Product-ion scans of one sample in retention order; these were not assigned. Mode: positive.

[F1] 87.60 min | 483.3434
301.1893 145
329.3580 116
343.2356 153
409.2319 85
423.3918 388
425.1063 462
440.3035 142
455.5085 95
465.3839 999
466.5369 510

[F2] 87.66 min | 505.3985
420.2524 104
423.5131 102
445.4068 416
447.3249 202
461.2880 110
469.5172 140
473.5454 92
487.5333 999
488.4322 148
496.9187 268

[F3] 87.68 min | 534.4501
449.4992 306
457.3679 164
474.5387 336
475.4071 457
476.5119 205
498.5399 197
499.4206 306
515.9586 318
516.6826 999
517.5716 637

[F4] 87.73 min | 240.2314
86.1221 312
100.1288 447
136.0988 158
180.1953 921
181.1377 999
182.0839 848
198.1315 198
212.1155 512
222.2409 576
223.1620 980

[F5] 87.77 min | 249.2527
118.0568 265
132.0304 999
161.1081 23
190.0562 25
231.1888 102

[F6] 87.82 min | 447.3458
85.0646 246
99.0690 213
141.0846 926
148.9699 91
167.0888 21
286.9906 22
289.2273 999
307.2455 403
429.5191 43
431.2523 25

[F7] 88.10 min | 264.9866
207.0028 31
221.9923 75
222.9766 999
223.9780 704
224.9788 281
247.9725 21
264.9866 711

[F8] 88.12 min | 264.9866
132.1592 249
133.0894 228
141.1770 58
148.9502 64
165.1885 70
181.0510 70
207.2491 56
219.1892 68
247.2310 999
248.2037 51

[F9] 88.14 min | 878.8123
576.7609 52
577.6506 943
578.6473 243
579.6735 842
597.5706 100
599.6961 57
604.7049 150
605.7106 999
623.7115 98
861.9160 122

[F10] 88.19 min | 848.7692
547.6166 40
549.5718 745
550.6078 24
551.5680 214
575.6060 999
576.8212 47
577.5892 681
603.7253 105
789.6887 36
831.8430 204

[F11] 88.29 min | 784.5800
184.0317 999
185.0256 40
601.6550 138
643.9401 26
724.6309 151
725.6688 747
726.7379 56
749.7891 26
766.9011 53
767.7551 70

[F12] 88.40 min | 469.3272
213.2281 42
329.2373 999
330.2755 61
409.4036 340
410.3313 100
411.3482 55
427.3893 43
432.7172 49
451.5459 546
452.5374 400

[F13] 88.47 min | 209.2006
111.0865 67
136.1069 54
139.1842 38
149.0438 241
151.1427 58
163.0931 109
167.2128 51
181.2130 63
182.2132 113
191.1917 999

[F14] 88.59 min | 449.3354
141.1187 370
142.1480 166
289.2375 207
290.2124 367
291.2495 315
309.2268 194
389.2680 317
391.2470 211
413.3895 194
431.4629 999

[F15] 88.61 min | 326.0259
138.9628 144
251.2909 165
263.2407 259
265.9395 961
266.9375 460
282.3517 131
290.3169 143
307.3592 190
308.3326 999
309.3106 658

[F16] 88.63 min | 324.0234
180.1340 223
228.2778 155
250.2054 157
252.0624 165
264.0495 914
265.1150 362
266.1098 232
281.2755 165
306.3740 999
307.2635 420

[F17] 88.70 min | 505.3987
237.1743 64
283.1359 183
423.4019 84
431.1833 148
445.4626 350
447.3155 287
461.4598 111
487.5336 999
488.3946 405
497.0123 232

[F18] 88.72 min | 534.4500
383.4436 245
452.6627 287
456.9509 207
474.4270 435
476.3021 175
477.7122 204
503.6864 173
516.5743 999
517.4942 509
525.0900 175

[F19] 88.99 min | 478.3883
297.1830 95
348.8247 149
357.2426 104
392.7221 235
404.4378 136
418.4412 273
419.3552 165
460.4881 999
461.4058 744
462.4740 99

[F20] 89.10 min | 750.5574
361.2657 311
364.3558 410
387.3998 158
390.2915 999
392.4133 109
609.6686 111
626.7037 869
627.8146 130
707.6082 289
732.6238 280

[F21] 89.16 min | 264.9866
207.0033 28
221.9926 84
222.9766 999
223.9780 742
224.9788 316
247.9722 26
264.9865 733

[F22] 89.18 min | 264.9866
132.1148 292
133.0435 316
134.1054 109
150.0669 96
151.1614 187
163.1758 85
181.1345 155
201.2538 173
219.2457 168
247.2323 999

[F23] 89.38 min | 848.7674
548.9459 38
549.5858 724
550.5601 28
551.5659 246
575.5785 999
576.5577 37
577.6019 697
603.6802 116
789.7012 42
831.8151 250

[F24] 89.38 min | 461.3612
138.0000 115
149.0231 999
179.0273 121
197.7758 70
222.9747 140
233.8308 62
255.1181 93
377.0442 76
377.6765 62
428.2007 71

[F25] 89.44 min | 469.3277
171.0182 75
329.1940 999
330.1724 143
409.3304 144
410.3385 94
411.2456 60
427.2545 82
451.4056 575
452.4846 460
460.9116 110

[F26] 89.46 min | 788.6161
184.0110 999
185.0752 60
603.7930 27
647.6138 54
728.7387 25
729.6178 378
730.6314 35
745.6055 66
769.9220 31
770.8265 79

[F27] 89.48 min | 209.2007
81.0252 106
121.0754 122
137.0827 113
139.1587 69
149.0463 638
151.0025 90
165.9310 55
167.0911 205
182.1061 89
191.0968 999

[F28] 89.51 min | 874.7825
551.6544 22
573.6279 36
575.5833 999
577.5831 584
579.6409 22
601.5995 808
603.6370 305
789.6661 27
839.9002 65
857.8276 529

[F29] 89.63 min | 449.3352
141.1875 999
142.0999 789
290.1582 926
291.2623 584
308.3300 483
309.3684 406
389.2908 813
390.4263 193
391.3006 468
413.4958 410

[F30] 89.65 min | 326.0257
183.1018 161
199.2563 74
211.2550 101
265.9897 999
267.0022 200
268.0224 125
284.2254 200
307.3019 175
308.2694 569
309.3787 69

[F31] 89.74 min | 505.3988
283.1965 70
417.4310 170
443.7664 70
445.4062 444
447.3543 277
469.5594 135
487.4400 999
488.3810 341
496.9306 270
497.5932 97

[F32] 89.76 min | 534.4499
458.5109 192
474.8059 253
475.5075 167
477.4783 242
488.5721 328
493.4513 195
516.5988 999
517.4540 505
525.3419 149
526.0316 150

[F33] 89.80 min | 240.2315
163.1389 266
180.1231 856
181.0504 999
182.0318 729
196.1489 220
198.2033 298
199.2125 305
212.2087 248
222.2395 695
223.1847 329

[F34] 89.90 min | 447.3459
85.0695 272
99.0367 199
141.0488 810
148.9553 75
287.7583 29
289.1317 999
307.2098 398

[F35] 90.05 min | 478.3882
393.3082 121
397.1821 135
418.1625 205
419.2444 220
420.3810 130
421.4336 82
436.2616 124
443.4084 101
460.5027 999
461.4899 307

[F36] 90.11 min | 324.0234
210.2046 159
262.3280 222
263.2405 183
264.1519 820
265.0831 532
266.1905 199
282.0994 293
305.3442 592
306.2791 999
307.2662 329

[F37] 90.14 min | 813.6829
184.0405 999
529.3517 68
673.6037 162
753.5578 67
754.6789 249
755.8118 204
770.6478 44
771.6658 194
795.9014 314
796.8614 56

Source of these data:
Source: Papio anubis
Acquired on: LTQ Orbitrap Velos (Thermo Scientific)
Preparation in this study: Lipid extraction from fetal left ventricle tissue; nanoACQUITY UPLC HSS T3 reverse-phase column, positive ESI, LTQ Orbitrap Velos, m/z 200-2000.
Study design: Study of how moderate maternal nutrient restriction causing intrauterine growth restriction affects fetal baboon cardiac tissue. Lipidomics of fetal heart tissue was done, with fetuses from control-fed or 70% diet-restricted mothers.
Material: fetal cardiac tissue
Dataset: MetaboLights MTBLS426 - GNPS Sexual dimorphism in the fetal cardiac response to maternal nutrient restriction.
